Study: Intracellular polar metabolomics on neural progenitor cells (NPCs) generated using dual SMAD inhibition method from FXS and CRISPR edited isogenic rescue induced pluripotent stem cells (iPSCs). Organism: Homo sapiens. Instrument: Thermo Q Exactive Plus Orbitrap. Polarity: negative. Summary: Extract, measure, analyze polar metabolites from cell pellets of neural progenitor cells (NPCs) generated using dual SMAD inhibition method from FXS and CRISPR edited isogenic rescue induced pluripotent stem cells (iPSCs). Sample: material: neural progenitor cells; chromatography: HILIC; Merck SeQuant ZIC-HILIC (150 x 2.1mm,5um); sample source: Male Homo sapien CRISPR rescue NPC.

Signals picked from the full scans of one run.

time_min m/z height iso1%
13.32 314.880 3.7e5 -
13.32 176.935 2.6e5 -
13.32 94.003 1.6e5 -
13.32 196.894 1.2e5 -
13.32 158.035 1.1e5 -
13.32 140.045 1.1e5 -
13.32 110.043 1.0e5 -
13.32 146.054 9.6e4 -
13.32 142.040 7.6e4 -
13.32 204.088 7.5e4 -
13.32 274.873 7.4e4 -
13.32 100.003 7.2e4 -
13.32 213.078 7.0e4 -
13.32 96.044 6.9e4 -
13.34 94.992 7.1e5 -
13.34 254.921 2.6e5 -
13.34 94.976 1.2e5 -
13.37 80.964 5.4e5 -
13.37 133.050 4.4e5 -
13.37 200.094 1.1e5 -
13.37 76.003 9.6e4 -
13.37 158.071 7.8e4 -
13.37 135.970 7.4e4 -
13.39 254.991 1.2e5 -
13.39 296.870 1.1e5 -
13.40 373.858 1.2e5 -
13.42 253.924 3.9e5 -
13.42 184.985 2.6e5 -
13.42 374.847 1.3e5 16
13.42 226.942 9.9e4 -
13.42 94.976 9.5e4 -
13.44 191.028 1.1e5 -
13.46 341.109 5.4e5 -
13.46 110.975 9.3e4 -
13.46 156.935 8.7e4 -
13.54 114.932 1.8e5 -
13.56 191.093 8.2e4 -
13.56 132.019 7.3e4 -
13.56 152.926 7.0e4 -
13.59 175.946 3.2e5 -
13.59 331.901 2.1e5 -
13.61 191.011 1.0e5 -
13.61 158.126 7.2e4 -
13.63 504.868 1.0e5 -
13.66 408.880 4.0e5 -
13.66 216.928 1.2e5 -
13.66 191.028 1.0e5 -
13.66 236.918 8.2e4 -
13.68 348.912 3.0e5 -
13.71 391.869 1.5e5 -
13.71 332.898 1.4e5 -
13.71 295.880 1.2e5 -
13.71 296.878 8.1e4 -
13.71 135.019 7.8e4 -
13.71 177.041 7.1e4 -
13.73 235.913 4.5e5 -
13.73 683.137 8.7e4 29
13.75 409.879 8.5e4 -
13.78 191.010 9.9e4 -
13.80 96.959 4.4e5 -
13.80 176.943 1.8e5 -
13.80 468.846 1.3e5 -
13.80 432.825 1.1e5 -
13.80 176.950 9.2e4 -
13.80 153.055 7.4e4 -
13.83 133.051 5.3e5 -
13.83 203.093 1.1e5 -
13.83 191.012 9.0e4 -
13.85 450.836 1.1e5 -
13.85 176.046 9.2e4 -
13.85 167.057 7.0e4 -
13.87 372.858 5.8e5 -
13.87 314.888 2.9e5 -
13.88 236.910 2.8e5 -
13.90 76.003 9.7e4 -
13.90 169.051 8.9e4 -
13.90 410.878 7.0e4 -
13.92 94.992 7.9e5 -
13.95 313.891 4.5e5 -
13.95 89.013 1.4e5 -
13.95 199.062 1.3e5 -
13.95 172.051 9.9e4 -
13.95 142.040 9.5e4 -
13.97 133.051 4.5e5 -
13.97 140.045 1.2e5 -
13.97 204.088 1.2e5 -
13.97 191.093 9.9e4 -
13.97 146.054 9.9e4 -
13.97 213.078 8.6e4 -
13.97 218.068 8.1e4 -
13.97 123.030 7.8e4 -
13.97 176.082 7.6e4 -
13.97 97.003 6.9e4 -
14.00 390.869 7.5e5 -
14.00 94.003 1.7e5 -
14.00 191.012 7.6e4 -
14.00 100.003 7.6e4 -
14.00 426.890 1.7e5 -
14.02 191.028 7.9e4 -
14.04 133.050 4.5e5 -
14.04 200.057 1.4e5 -
14.04 248.080 1.2e5 -
14.04 199.073 1.1e5 -
14.04 158.071 9.8e4 -
14.04 164.082 9.3e4 -
14.04 211.073 8.8e4 -
14.07 486.857 1.5e5 -
14.07 95.013 1.2e5 -
14.09 94.976 1.0e5 -
14.09 170.081 7.1e4 -
14.16 133.050 6.6e5 -
14.16 189.078 4.6e5 -
14.16 119.024 4.2e5 -
14.16 187.062 4.1e5 -
14.16 214.073 2.9e5 -
14.16 201.078 2.4e5 -
14.16 120.019 2.1e5 -
14.16 174.066 1.9e5 -
14.16 228.089 1.9e5 -
14.16 213.089 1.8e5 -
14.16 205.073 1.8e5 -
14.16 135.019 1.4e5 -
14.16 177.041 1.4e5 -
14.16 135.067 1.3e5 -
14.16 151.062 1.2e5 -
14.16 162.030 1.1e5 -
14.16 169.051 1.1e5 -
14.16 229.084 1.1e5 -
14.16 94.976 1.0e5 -
14.16 165.066 1.0e5 -
14.16 155.035 9.3e4 -
14.16 239.105 9.3e4 -
14.16 178.072 8.8e4 -
14.16 153.030 8.4e4 -
14.16 206.068 8.0e4 -
14.16 182.046 7.8e4 -
14.16 222.078 7.1e4 -
14.16 253.084 7.1e4 -
14.16 224.094 7.1e4 -
14.16 234.099 7.0e4 -
14.19 254.928 8.4e4 -
14.24 136.947 9.7e4 -
14.26 88.987 9.9e4 -
14.29 139.937 1.8e5 -
14.29 154.050 7.7e4 -
14.33 191.028 7.5e4 -
14.43 133.051 5.7e5 -
14.43 94.003 1.7e5 -
14.43 203.057 1.3e5 -
14.43 172.051 1.0e5 -
14.43 191.093 9.0e4 -
14.43 192.077 7.3e4 -
14.43 191.028 7.2e4 -
14.48 191.010 8.1e4 -
14.50 270.935 8.8e4 -
14.53 133.051 4.4e5 -
14.53 96.055 1.2e5 -
14.53 162.030 1.0e5 -
14.53 149.035 1.0e5 -
14.53 135.067 9.9e4 -
14.53 204.088 9.0e4 -
14.53 158.071 8.4e4 -
14.58 133.050 4.2e5 -
14.58 147.055 9.3e4 -
14.58 91.039 7.7e4 -
14.60 136.942 7.2e4 -
14.65 185.154 8.8e4 -
14.70 140.071 1.1e5 -
14.70 132.037 7.8e4 -
14.72 133.051 6.4e5 -
14.72 158.046 2.3e5 -
14.72 135.030 2.1e5 -
14.72 89.013 1.5e5 -
14.72 199.062 1.5e5 -
14.72 158.035 1.4e5 -
14.72 161.082 1.3e5 -
14.72 94.976 1.3e5 -
14.72 200.094 1.3e5 -
14.72 162.955 1.2e5 -
14.72 185.046 1.2e5 -
14.72 158.071 1.2e5 -
14.72 118.004 1.1e5 -
14.72 177.041 1.1e5 -
14.72 230.105 1.1e5 -
14.72 172.051 1.0e5 -
14.72 232.084 1.0e5 -
14.72 229.084 9.8e4 -
14.72 190.062 9.6e4 -
14.72 199.073 9.4e4 -
14.72 191.012 7.0e4 -
14.77 133.050 5.6e5 -
14.77 135.019 1.1e5 -
14.77 135.067 9.3e4 -
14.77 170.046 8.2e4 -
14.77 176.082 7.2e4 -
14.79 126.019 7.8e4 -
14.82 364.083 1.2e5 -
14.87 74.992 1.7e5 -
14.89 135.030 1.6e5 -
14.89 132.019 1.1e5 -
14.89 98.035 9.8e4 -
14.89 135.067 7.6e4 -
14.89 204.088 7.0e4 -
14.89 191.012 7.0e4 -
14.96 167.956 6.9e4 -
15.08 133.050 4.5e5 -
15.08 142.040 9.1e4 -
15.08 169.051 8.8e4 -
15.08 177.041 8.8e4 -
15.08 212.094 7.3e4 -
15.08 158.035 7.1e4 -
15.11 94.003 1.4e5 -
15.11 203.093 9.2e4 -
15.11 156.056 7.8e4 -
15.11 474.844 8.5e4 -
15.13 95.012 1.2e5 -
15.13 89.013 1.0e5 -
15.15 186.518 8.4e4 -
15.25 135.019 8.2e4 -
15.25 142.040 7.6e4 -
15.28 178.883 7.7e4 -
15.28 91.039 7.4e4 -
15.30 212.094 7.8e4 -
15.35 94.003 1.7e5 -
15.35 151.062 7.4e4 -
15.35 126.019 7.2e4 -
15.40 94.976 1.1e5 -
15.42 196.909 7.7e4 -
15.44 274.873 1.6e5 -
15.47 177.041 8.1e4 -
15.47 89.013 8.0e4 -
15.47 158.035 7.6e4 -
15.49 133.051 4.2e5 -
15.49 74.992 1.6e5 -
15.49 165.077 7.7e4 -
15.49 98.035 7.6e4 -
15.49 204.088 7.3e4 -
15.49 97.003 7.2e4 -
15.49 154.061 7.0e4 -
15.57 186.517 7.8e4 -
15.64 133.050 4.7e5 -
15.64 94.003 2.0e5 -
15.64 147.030 1.1e5 -
15.64 162.078 1.1e5 -
15.64 76.003 1.1e5 -
15.64 134.071 1.0e5 -
15.64 146.054 1.0e5 -
15.64 135.067 9.9e4 -
15.64 135.019 9.5e4 -
15.64 104.024 9.0e4 -
15.64 154.061 8.9e4 -
15.64 84.019 8.4e4 -
15.64 177.041 8.4e4 -
15.64 153.030 7.3e4 -
15.64 211.073 7.2e4 -
15.66 94.976 1.0e5 -
15.66 151.062 8.2e4 -
15.66 204.088 7.8e4 -
15.66 137.046 7.6e4 -
15.81 114.935 8.8e4 -
15.88 74.992 1.5e5 -
15.90 133.051 6.4e5 -
15.90 237.091 5.0e5 -
15.90 152.001 3.7e5 -
15.90 94.003 3.4e5 -
15.90 147.030 1.6e5 -
15.90 84.019 1.5e5 -
15.90 135.066 1.3e5 -
15.90 241.084 1.2e5 -
15.90 151.062 1.2e5 -
15.90 76.003 1.2e5 -
15.90 161.082 1.2e5 -
15.90 154.061 1.1e5 -
15.90 236.988 1.1e5 -
15.90 141.029 1.1e5 -
15.90 153.030 1.1e5 -
15.90 185.046 1.1e5 -
15.90 165.077 1.1e5 -
15.90 123.030 1.1e5 -
15.90 346.056 1.1e5 -
15.90 158.071 1.0e5 -
15.90 180.077 1.0e5 -
15.90 411.057 1.0e5 -
15.90 217.073 9.1e4 -
15.90 155.035 8.2e4 -
15.90 165.066 7.9e4 -
15.90 215.057 7.3e4 -
15.90 215.093 7.2e4 -
16.02 176.943 7.7e4 -
16.07 94.982 1.1e5 -
16.14 84.019 8.5e4 -
16.14 211.073 7.4e4 -
16.14 154.061 7.0e4 -
16.17 133.051 4.5e5 -
16.29 190.062 9.5e4 -
16.31 133.051 5.7e5 -
16.31 76.003 7.0e4 -
